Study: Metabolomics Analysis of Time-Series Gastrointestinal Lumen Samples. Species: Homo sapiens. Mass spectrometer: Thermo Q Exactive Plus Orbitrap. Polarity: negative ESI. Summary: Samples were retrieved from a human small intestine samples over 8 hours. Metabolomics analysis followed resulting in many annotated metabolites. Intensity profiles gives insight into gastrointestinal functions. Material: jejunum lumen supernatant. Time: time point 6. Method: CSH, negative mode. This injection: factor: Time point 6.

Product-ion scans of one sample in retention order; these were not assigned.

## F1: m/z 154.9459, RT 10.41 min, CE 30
intense (over 20%): 154.9459. moderate (5 to 20%): 72.9915. faint (up to 5%): 73.0279, 96.0452.

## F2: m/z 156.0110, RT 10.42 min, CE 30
intense (over 20%): 156.0110, 92.0490. faint (up to 5%): 79.9795, 78.9719.

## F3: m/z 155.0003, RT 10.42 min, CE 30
intense (over 20%): 72.9916. moderate (5 to 20%): 73.0280.

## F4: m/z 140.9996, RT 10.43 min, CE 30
intense (over 20%): 103.7884, 78.8603.

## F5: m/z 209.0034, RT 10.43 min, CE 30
intense (over 20%): 126.9998, 141.0155. faint (up to 5%): 127.0362, 84.9891, 76.9687, 166.9828, 191.0560.

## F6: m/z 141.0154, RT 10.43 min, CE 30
intense (over 20%): 99.1107, 81.1123, 127.9883, 79.0216.

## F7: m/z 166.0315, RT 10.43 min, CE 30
intense (over 20%): 113.6750, 148.0591, 100.2430, 120.9623.

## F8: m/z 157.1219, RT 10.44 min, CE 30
intense (over 20%): 113.9247, 157.1220, 75.0071, 98.9374. moderate (5 to 20%): 93.0524, 89.0229. faint (up to 5%): 114.9328.

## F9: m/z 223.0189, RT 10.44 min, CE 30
intense (over 20%): 141.0154. faint (up to 5%): 99.0050.

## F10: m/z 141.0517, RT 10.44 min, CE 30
intense (over 20%): 96.9447, 121.9844, 136.1559, 104.1208, 123.0445, 104.0786, 95.9891, 82.8864, 95.0991, 134.9341, 71.0383, 128.0457, 116.9661, 78.0677, 80.1107, 101.0215, 91.8682, 117.0637, 108.9955, 72.0582, 73.9104, 99.8559.

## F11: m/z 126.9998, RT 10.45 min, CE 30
intense (over 20%): 123.0048.

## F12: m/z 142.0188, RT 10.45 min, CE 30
intense (over 20%): 84.3826, 74.4849, 82.3623, 115.9149.
